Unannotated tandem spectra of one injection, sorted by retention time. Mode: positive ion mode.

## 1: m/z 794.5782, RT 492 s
(794.5782, 1000)
(524.3185, 144)
(792.8688, 66)
(552.3509, 66)
(168.0450, 43)
(172.9561, 43)
(226.0531, 38)
(782.5462, 38)
(538.3303, 37)
(240.9518, 36)
(779.7867, 34)
(525.3163, 33)
(782.2920, 33)
(791.2769, 29)
(186.9736, 28)
(254.9665, 27)
(226.9369, 25)
(777.5477, 24)
(793.0148, 24)
(791.0272, 24)
(670.4662, 23)
(130.1325, 23)

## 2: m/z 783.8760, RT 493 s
(783.8735, 1000)
(782.2897, 242)
(782.0350, 81)
(780.2745, 48)
(780.0261, 36)
(781.7384, 35)
(254.9714, 33)
(496.3254, 31)
(782.1182, 28)
(782.1497, 28)
(768.5210, 28)
(769.5213, 25)
(670.4678, 25)
(176.0448, 23)
(313.1832, 23)
(124.0608, 22)
(117.0650, 22)
(758.1274, 21)
(331.1951, 20)
(621.4176, 20)
(769.9324, 20)
(389.2511, 20)

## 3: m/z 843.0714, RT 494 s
(840.5854, 1000)
(840.3342, 814)
(840.8345, 685)
(825.8201, 567)
(826.0749, 485)
(840.0807, 455)
(826.3220, 390)
(825.5693, 352)
(841.0842, 307)
(783.5428, 297)
(783.8741, 269)
(826.5737, 227)
(784.2112, 208)
(822.5716, 147)
(841.3358, 129)
(822.2332, 113)
(822.9086, 93)
(784.5442, 85)
(818.2333, 84)
(802.8889, 81)
(821.8979, 79)
(826.8229, 78)

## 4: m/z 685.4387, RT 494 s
(685.4387, 1000)

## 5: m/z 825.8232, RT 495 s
(825.8234, 1000)
(686.4406, 562)
(822.5712, 528)
(803.2237, 340)
(822.2365, 294)
(822.9012, 274)
(802.8893, 271)
(803.5575, 245)
(823.2385, 187)
(803.8928, 137)
(687.4448, 116)
(804.2242, 92)
(685.4437, 77)
(823.5781, 70)
(688.4550, 55)
(783.5291, 50)
(805.5463, 39)
(802.2112, 38)
(782.7896, 36)
(805.2939, 35)
(805.7979, 35)
(165.0919, 34)

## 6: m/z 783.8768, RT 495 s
(783.8759, 1000)
(782.2897, 298)
(782.0421, 170)
(780.5266, 53)
(782.1343, 48)
(124.0601, 48)
(118.0960, 47)
(780.0229, 46)
(781.7416, 45)
(767.7874, 44)
(780.7816, 43)
(240.9512, 38)
(607.3907, 35)
(117.0649, 33)
(583.4083, 30)
(780.2714, 30)
(122.0717, 29)
(758.1147, 29)
(116.1164, 28)
(758.5383, 28)
(176.0455, 28)
(254.9700, 28)

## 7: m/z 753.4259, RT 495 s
(685.4394, 1000)
(686.4411, 559)
(88.0809, 141)
(687.4425, 132)
(688.4467, 35)
(519.2592, 26)

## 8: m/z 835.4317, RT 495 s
(685.4380, 1000)
(686.4424, 434)
(687.4424, 115)
(783.5346, 41)
(783.8763, 41)
(173.0569, 30)
(832.5765, 29)
(832.2364, 25)
(688.4479, 22)

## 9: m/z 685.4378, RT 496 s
(685.4370, 1000)

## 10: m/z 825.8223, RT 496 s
(825.8214, 1000)
(686.4415, 739)
(822.5684, 623)
(822.2350, 402)
(803.2209, 373)
(822.9024, 365)
(802.8887, 321)
(803.5559, 274)
(687.4419, 267)
(685.4361, 183)
(803.8941, 163)
(823.2360, 146)
(823.5673, 87)
(804.2227, 75)
(821.9031, 71)
(782.5416, 63)
(783.5446, 57)
(805.5450, 51)
(782.0377, 40)
(688.4479, 39)
(823.9127, 37)
(493.3238, 37)

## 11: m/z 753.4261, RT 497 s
(685.4371, 1000)
(686.4404, 463)
(687.4418, 129)
(88.0812, 97)

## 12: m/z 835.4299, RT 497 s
(685.4370, 1000)
(686.4396, 470)
(687.4420, 101)
(783.8741, 34)
(783.5373, 25)
(832.5690, 24)
(173.0574, 22)
(832.2327, 22)

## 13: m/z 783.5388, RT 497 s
(783.5380, 1000)
(124.0619, 128)
(116.1162, 127)
(118.0969, 127)
(122.0721, 119)
(663.4500, 104)
(780.0236, 90)
(779.7723, 84)
(780.5342, 84)
(781.3367, 77)
(781.5284, 77)
(780.2828, 72)
(781.9424, 72)
(781.7410, 67)
(607.3908, 56)
(769.0211, 56)
(105.0419, 54)
(447.2922, 51)
(254.9674, 51)
(779.6406, 50)
(525.3430, 49)
(781.1038, 49)

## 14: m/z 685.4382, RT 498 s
(685.4375, 1000)

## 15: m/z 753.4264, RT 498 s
(685.4370, 1000)
(686.4395, 475)
(687.4460, 122)
(88.0810, 109)

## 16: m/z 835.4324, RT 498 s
(685.4376, 1000)
(686.4409, 417)
(687.4450, 109)
(783.5387, 28)
(176.0448, 22)
(173.0584, 21)

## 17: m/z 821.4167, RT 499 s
(685.4371, 1000)
(686.4396, 448)
(687.4417, 135)
(158.1313, 119)
(802.8865, 107)
(818.2335, 98)
(803.2211, 95)
(803.5546, 90)
(817.5591, 56)
(817.8970, 48)
(803.8835, 44)
(818.5653, 32)
(819.5585, 22)
(804.2256, 21)

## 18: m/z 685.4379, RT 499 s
(685.4376, 1000)

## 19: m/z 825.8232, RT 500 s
(825.8218, 1000)
(686.4415, 994)
(822.5688, 591)
(802.8865, 404)
(822.2354, 394)
(822.9044, 381)
(803.2221, 344)
(687.4443, 267)
(803.5548, 264)
(823.2372, 239)
(803.8901, 195)
(685.4362, 172)
(823.5660, 118)
(804.2213, 90)
(688.4503, 58)
(782.5376, 51)
(165.0924, 41)
(821.9066, 39)
(782.2885, 35)
(823.9149, 35)
(804.5550, 30)
(583.3890, 29)

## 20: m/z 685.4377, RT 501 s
(685.4375, 1000)

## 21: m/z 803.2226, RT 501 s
(803.2222, 1000)
(782.8004, 43)
(783.5430, 43)
(783.8764, 43)
(685.4356, 39)
(438.2794, 34)
(782.2889, 31)
(525.3515, 29)
(784.2111, 27)
(583.4060, 19)
(784.5349, 18)
(409.2623, 16)
(351.2147, 15)
(782.5460, 14)
(686.4427, 14)
(139.0998, 13)
(783.0355, 13)
(757.7626, 13)
(641.4408, 13)
(254.9674, 12)
(783.2856, 12)
(757.5192, 12)

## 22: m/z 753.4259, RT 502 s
(685.4370, 1000)
(686.4405, 507)
(687.4435, 125)
(88.0814, 66)

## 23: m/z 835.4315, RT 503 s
(685.4379, 1000)
(686.4415, 442)
(687.4436, 121)
(688.4417, 21)

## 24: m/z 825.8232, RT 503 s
(686.4401, 1000)
(825.8214, 653)
(822.5692, 438)
(822.2357, 303)
(687.4442, 292)
(803.2199, 284)
(822.9023, 273)
(802.8895, 255)
(803.5580, 221)
(685.4388, 213)
(823.2424, 208)
(803.8917, 108)
(823.5725, 90)
(804.2167, 68)
(688.4528, 49)
(821.8958, 32)
(823.9067, 29)
(165.0901, 28)
(435.2855, 24)
(822.8214, 21)
(415.9363, 21)
(493.3268, 21)

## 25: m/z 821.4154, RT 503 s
(685.4377, 1000)
(686.4395, 486)
(687.4432, 110)
(803.2219, 87)
(158.1319, 77)
(803.5602, 51)
(802.8906, 50)
(817.8978, 46)
(818.2356, 37)
(803.8896, 27)
(818.5608, 24)

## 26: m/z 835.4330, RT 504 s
(685.4386, 1000)
(686.4421, 454)
(687.4472, 113)

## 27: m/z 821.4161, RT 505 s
(685.4380, 1000)
(686.4407, 403)
(687.4445, 115)
(803.2213, 67)
(158.1315, 67)
(802.8872, 64)
(803.5547, 50)
(817.8934, 43)
(818.2327, 39)
(803.8915, 23)
(817.5641, 23)
(818.5640, 21)

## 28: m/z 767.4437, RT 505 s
(685.4378, 1000)
(686.4403, 470)
(102.0992, 250)
(687.4454, 104)
(103.1015, 28)

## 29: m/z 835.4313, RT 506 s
(685.4383, 1000)
(686.4415, 485)
(687.4464, 109)

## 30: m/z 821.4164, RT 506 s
(685.4375, 1000)
(686.4412, 492)
(687.4438, 120)
(803.2234, 98)
(158.1318, 95)
(802.8860, 89)
(803.5574, 80)
(817.9012, 51)
(818.2322, 50)
(818.5638, 42)
(803.8874, 33)
(817.5620, 23)

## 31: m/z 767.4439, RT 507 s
(685.4376, 1000)
(686.4407, 506)
(102.0992, 314)
(687.4443, 115)
(101.0422, 35)
(688.4441, 26)

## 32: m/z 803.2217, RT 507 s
(803.2203, 1000)
(782.5343, 30)
(685.4396, 27)
(782.2888, 20)
(137.0823, 20)
(782.7933, 18)
(783.5397, 15)
(447.2816, 14)
(380.2354, 14)
(784.2069, 14)
(409.2639, 13)
(783.0381, 13)
(467.3044, 13)
(554.3657, 13)
(389.2440, 12)
(438.7824, 12)
(770.1324, 12)
(670.9565, 11)
(467.8032, 10)
(186.1024, 10)
(438.2818, 10)
(670.4511, 10)

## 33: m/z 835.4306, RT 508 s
(685.4374, 1000)
(686.4390, 454)
(687.4446, 135)

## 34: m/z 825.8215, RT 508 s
(825.8218, 1000)
(686.4401, 965)
(822.5670, 667)
(822.2350, 541)
(822.9022, 432)
(803.2220, 365)
(802.8859, 334)
(687.4429, 313)
(823.2372, 266)
(803.5536, 242)
(685.4366, 185)
(803.8925, 145)
(823.5714, 102)
(821.8906, 70)
(804.2227, 65)
(688.4458, 50)
(823.9061, 50)
(782.2878, 42)
(165.0916, 34)
(805.5344, 32)
(435.2784, 31)
(641.4301, 29)

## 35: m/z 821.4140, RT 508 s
(685.4366, 1000)
(686.4397, 490)
(803.2231, 130)
(687.4448, 117)
(158.1315, 100)
(803.5582, 74)
(802.8895, 72)
(817.8981, 58)
(818.2310, 48)
(803.8900, 29)
(817.5594, 20)

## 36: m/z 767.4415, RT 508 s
(685.4364, 1000)
(686.4408, 473)
(102.0987, 308)
(687.4437, 128)
(101.0420, 38)

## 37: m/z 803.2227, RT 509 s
(803.2223, 1000)
(782.5444, 27)
(783.5443, 25)
(467.3062, 23)
(117.0646, 20)
(496.3295, 18)
(685.4386, 16)
(525.3538, 15)
(782.7921, 14)
(409.2627, 14)
(495.3193, 13)
(782.2867, 13)
(699.4763, 13)
(438.2822, 12)
(138.0812, 12)
(447.2804, 12)
(438.7823, 12)
(799.7640, 11)
(137.0826, 11)
(380.2402, 11)
(782.0277, 10)
(783.8759, 10)

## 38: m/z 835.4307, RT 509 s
(685.4382, 1000)
(686.4417, 424)
(687.4424, 101)
(688.4479, 21)
(173.0563, 20)

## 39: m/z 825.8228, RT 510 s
(825.8212, 1000)
(686.4402, 871)
(822.5696, 759)
(822.2344, 486)
(822.9075, 474)
(803.2208, 387)
(802.8871, 308)
(803.5581, 288)
(687.4418, 285)
(823.2364, 256)
(685.4380, 161)
(803.8954, 151)
(823.5723, 125)
(821.9006, 63)
(804.2246, 52)
(688.4511, 41)
(670.4537, 33)
(454.9612, 32)
(823.9128, 30)
(699.4778, 28)
(782.5380, 27)
(165.0915, 27)

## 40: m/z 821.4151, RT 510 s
(685.4373, 1000)
(686.4409, 430)
(158.1318, 117)
(803.2205, 111)
(687.4432, 110)
(802.8849, 84)
(803.5613, 67)
(803.8916, 39)
(817.9001, 35)
(818.5626, 33)
(818.2296, 27)
(409.2610, 27)
(817.5650, 25)

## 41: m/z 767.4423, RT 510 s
(685.4375, 1000)
(686.4410, 507)
(102.0992, 278)
(687.4435, 127)
(101.0427, 27)

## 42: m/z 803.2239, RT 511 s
(803.2226, 1000)
(782.5390, 43)
(782.2915, 17)
(783.0483, 16)
(447.2863, 16)
(186.1020, 15)
(783.5436, 15)
(799.9424, 14)
(525.8564, 13)
(137.0854, 13)
(758.5217, 13)
(612.4133, 12)
(758.7277, 12)
(554.3711, 12)
(525.3463, 12)
(554.8688, 12)
(670.9589, 11)
(496.3224, 11)
(215.1254, 11)
(467.3008, 11)
(758.1473, 11)
(240.9497, 11)

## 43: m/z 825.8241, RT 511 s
(825.8242, 1000)
(822.5709, 714)
(686.4420, 613)
(822.9036, 521)
(822.2346, 484)
(803.2230, 405)
(802.8899, 326)
(803.5586, 317)
(823.2388, 286)
(687.4456, 183)
(685.4362, 154)
(803.8956, 143)
(821.8997, 85)
(823.5679, 76)
(473.9747, 47)
(805.5406, 47)
(804.2222, 44)
(782.2933, 40)
(823.9050, 39)
(804.5609, 37)
(805.7950, 35)
(688.4493, 34)

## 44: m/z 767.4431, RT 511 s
(685.4379, 1000)
(102.0988, 490)
(686.4409, 485)
(687.4431, 99)
(103.1030, 40)
(101.0415, 34)
(186.9774, 26)
(703.4542, 20)

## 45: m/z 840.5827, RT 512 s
(840.5833, 1000)
(825.8232, 757)
(826.0748, 646)
(826.3212, 619)
(687.4460, 402)
(825.5677, 343)
(826.5729, 315)
(686.4404, 308)
(837.5807, 302)
(837.0789, 267)
(822.2375, 263)
(822.5720, 231)
(837.2486, 230)
(836.8298, 178)
(836.9139, 169)
(837.3303, 165)
(822.9029, 164)
(685.4393, 110)
(826.8281, 101)
(837.9145, 76)
(175.0126, 74)
(176.9930, 67)

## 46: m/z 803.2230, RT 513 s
(803.2224, 1000)
(782.5454, 36)
(783.0388, 27)
(612.4172, 22)
(782.8061, 22)
(467.3055, 21)
(783.5394, 21)
(799.9454, 20)
(186.1058, 17)
(782.2875, 15)
(496.8317, 15)
(409.2567, 14)
(447.2860, 14)
(389.2384, 14)
(496.3294, 14)
(438.2817, 12)
(769.9331, 12)
(758.0184, 11)
(795.5517, 11)
(351.2179, 11)
(583.3951, 11)
(172.9571, 10)

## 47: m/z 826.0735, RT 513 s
(826.0746, 1000)
(822.5686, 568)
(822.9055, 481)
(803.2216, 464)
(802.8891, 384)
(822.2332, 335)
(803.5548, 308)
(823.2397, 282)
(686.4420, 203)
(803.8930, 157)
(823.5759, 89)
(687.4448, 80)
(782.5447, 55)
(804.2247, 46)
(782.0341, 42)
(823.8996, 41)
(685.4480, 38)
(641.4307, 35)
(824.2397, 35)
(612.9136, 28)
(757.5231, 28)
(804.5610, 28)

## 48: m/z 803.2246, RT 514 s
(803.2228, 1000)
(782.5394, 24)
(782.7875, 21)
(782.2910, 21)
(496.3274, 18)
(380.2468, 16)
(117.0625, 15)
(783.5353, 14)
(796.5502, 13)
(554.3712, 13)
(737.5022, 13)
(783.0278, 13)
(801.3082, 12)
(254.9702, 12)
(641.4504, 11)
(800.2827, 10)
(786.5329, 10)
(447.2915, 10)
(769.7453, 10)
(186.1055, 10)
(783.2739, 10)
(240.9497, 10)

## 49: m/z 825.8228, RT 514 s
(825.8227, 1000)
(822.5703, 783)
(822.2337, 493)
(822.9031, 481)
(803.2217, 329)
(823.2382, 301)
(803.5587, 289)
(802.8898, 285)
(686.4421, 180)
(803.8900, 128)
(823.5725, 125)
(804.2299, 72)
(821.8947, 66)
(687.4448, 52)
(782.2927, 38)
(823.9057, 37)
(474.3077, 32)
(782.5383, 31)
(805.5402, 29)
(473.9731, 28)
(435.2807, 26)
(782.7841, 26)

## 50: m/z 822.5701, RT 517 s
(822.5712, 1000)
(685.4385, 818)
(803.2264, 505)
(802.8878, 497)
(803.5587, 336)
(686.4415, 235)
(803.8943, 163)
(158.1322, 153)
(782.5406, 95)
(819.8000, 82)
(804.2263, 73)
(820.0494, 73)
(409.2587, 72)
(687.4442, 70)
(820.3038, 66)
(782.2952, 64)
(820.5517, 51)
(438.2828, 50)
(820.3501, 50)
(496.3255, 49)
(554.3706, 44)
(782.0423, 44)

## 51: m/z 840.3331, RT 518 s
(840.3339, 1000)
(825.8202, 909)
(826.0732, 773)
(826.3234, 567)
(825.5728, 445)
(837.2426, 402)
(837.5798, 393)
(826.5734, 361)
(837.0796, 330)
(822.5726, 322)
(686.4404, 318)
(836.8256, 271)
(822.2338, 244)
(822.9031, 226)
(836.9118, 180)
(837.9203, 173)
(837.3412, 169)
(687.4422, 169)
(836.5799, 145)
(826.8249, 134)
(823.2382, 102)
(837.8286, 91)

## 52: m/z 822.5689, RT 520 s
(822.5690, 1000)
(685.4361, 476)
(803.2209, 458)
(802.8903, 343)
(803.5558, 290)
(686.4415, 153)
(803.8931, 150)
(158.1321, 99)
(819.8010, 94)
(782.2873, 81)
(804.2292, 66)
(819.5578, 66)
(820.0596, 63)
(782.7914, 63)
(687.4484, 60)
(513.0074, 53)
(782.5370, 50)
(496.3289, 49)
(493.3253, 46)
(454.9666, 45)
(819.3215, 42)
(551.3624, 41)

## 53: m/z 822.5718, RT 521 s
(822.5712, 1000)
(685.4380, 496)
(803.2212, 332)
(802.8900, 310)
(803.5587, 237)
(686.4369, 181)
(803.8944, 130)
(820.3079, 75)
(158.1321, 64)
(820.5504, 59)
(820.0466, 59)
(819.5585, 58)
(819.8098, 56)
(687.4467, 50)
(782.2938, 50)
(782.5415, 49)
(493.3247, 49)
(117.0638, 44)
(804.2231, 43)
(583.3898, 41)
(641.9361, 36)
(496.8293, 36)

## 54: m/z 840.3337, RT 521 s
(840.3362, 1000)
(825.8217, 731)
(826.0751, 659)
(825.5706, 463)
(826.3234, 435)
(826.5699, 312)
(837.0759, 300)
(837.2458, 286)
(837.5859, 258)
(822.2357, 244)
(836.9137, 187)
(822.5676, 175)
(686.4383, 174)
(836.8314, 172)
(837.9150, 131)
(837.3317, 119)
(826.8255, 113)
(687.4438, 111)
(822.9072, 111)
(823.2365, 96)
(836.5782, 93)
(823.5696, 60)

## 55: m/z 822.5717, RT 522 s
(822.5699, 1000)
(685.4402, 495)
(803.2254, 368)
(802.8897, 309)
(803.5560, 164)
(803.8931, 151)
(686.4431, 140)
(158.1317, 118)
(820.0574, 92)
(819.8072, 66)
(819.5482, 60)
(380.2398, 49)
(804.2279, 44)
(820.3024, 44)
(687.4523, 41)
(782.5445, 39)
(670.4634, 38)
(612.4079, 35)
(820.5579, 35)
(473.9705, 34)
(786.5463, 34)
(496.8296, 34)

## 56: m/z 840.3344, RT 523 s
(840.3320, 1000)
(825.8245, 698)
(826.0729, 533)
(826.3239, 461)
(837.5765, 410)
(825.5773, 258)
(822.2384, 254)
(836.9084, 219)
(837.2446, 217)
(826.5779, 196)
(837.0796, 189)
(822.5752, 188)
(822.9090, 176)
(837.3361, 171)
(686.4406, 156)
(837.9191, 154)
(836.8262, 134)
(837.8273, 104)
(687.4496, 95)
(836.5775, 95)
(826.8260, 88)
(819.8035, 53)

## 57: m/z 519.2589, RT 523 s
(519.2577, 1000)
(123.0904, 109)
(444.3858, 70)
(517.3639, 66)
(517.4605, 48)
(104.9627, 48)
(176.0451, 44)
(446.3993, 26)
(186.9739, 25)
(217.0628, 24)
(235.1099, 24)
(447.3963, 24)
(350.1615, 21)
(209.9288, 21)

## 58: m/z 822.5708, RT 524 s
(822.5695, 1000)
(685.4379, 408)
(803.2200, 399)
(802.8862, 321)
(803.5567, 211)
(803.8953, 125)
(686.4414, 121)
(158.1326, 80)
(438.2818, 68)
(819.8047, 67)
(820.0573, 63)
(804.2234, 63)
(583.3937, 59)
(820.3100, 56)
(819.5485, 54)
(782.0420, 52)
(820.5557, 50)
(782.2850, 50)
(554.3693, 47)
(782.7827, 46)
(670.9603, 45)
(532.0250, 43)

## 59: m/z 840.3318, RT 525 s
(840.3334, 1000)
(825.8209, 644)
(826.0720, 606)
(826.3227, 428)
(822.5708, 365)
(825.5693, 360)
(837.5757, 330)
(837.2418, 300)
(837.0776, 217)
(822.2378, 199)
(822.9036, 193)
(826.5779, 185)
(837.3262, 170)
(836.9092, 157)
(686.4374, 134)
(836.5762, 132)
(836.8328, 125)
(837.9095, 98)
(687.4409, 87)
(823.2410, 71)
(409.2654, 70)
(820.0594, 68)

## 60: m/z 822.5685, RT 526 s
(822.5686, 1000)
(685.4363, 253)
(802.8857, 205)
(803.2208, 186)
(803.5522, 142)
(686.4393, 111)
(820.0573, 87)
(158.1301, 86)
(803.8937, 71)
(820.3118, 69)
(819.8023, 69)
(782.2949, 61)
(782.0369, 46)
(473.9790, 42)
(415.9313, 39)
(409.2611, 39)
(819.5402, 38)
(820.5578, 38)
(496.8253, 36)
(670.9601, 35)
(687.4395, 34)
(554.3721, 34)

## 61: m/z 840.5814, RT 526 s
(840.5828, 1000)
(826.0710, 550)
(825.8253, 515)
(826.3210, 434)
(837.2439, 418)
(837.5769, 306)
(825.5734, 276)
(822.5688, 246)
(822.2369, 227)
(836.9064, 200)
(826.5730, 192)
(836.8298, 178)
(837.3286, 161)
(822.8983, 146)
(837.0746, 119)
(837.9104, 108)
(823.2354, 97)
(687.4471, 88)
(826.8199, 79)
(686.4464, 61)
(699.9742, 60)
(836.5777, 58)

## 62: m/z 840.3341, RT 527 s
(840.3340, 1000)
(826.0749, 742)
(825.8225, 536)
(826.3242, 468)
(837.2416, 354)
(837.5820, 335)
(822.5681, 300)
(825.5703, 293)
(826.5727, 280)
(822.9034, 240)
(822.2355, 229)
(837.3286, 220)
(836.8307, 210)
(836.9116, 196)
(686.4382, 176)
(837.0747, 160)
(836.5745, 127)
(837.9159, 118)
(687.4436, 99)
(826.8245, 96)
(838.2468, 93)
(823.2403, 86)

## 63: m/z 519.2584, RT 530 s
(519.2601, 1000)
(123.0906, 113)
(517.4669, 66)
(517.3724, 47)
(444.3878, 43)
(446.3857, 41)
(209.9256, 39)
(176.0457, 27)
(301.1639, 27)
(90.9453, 23)
(191.0527, 22)

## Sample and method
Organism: Paenibacillus
Mass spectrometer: impact HD
Sample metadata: time: 48 h; medium: Nutrient Broth; material: bacterial culture extract
Dataset: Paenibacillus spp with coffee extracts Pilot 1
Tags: Paenibacillus, Coffee
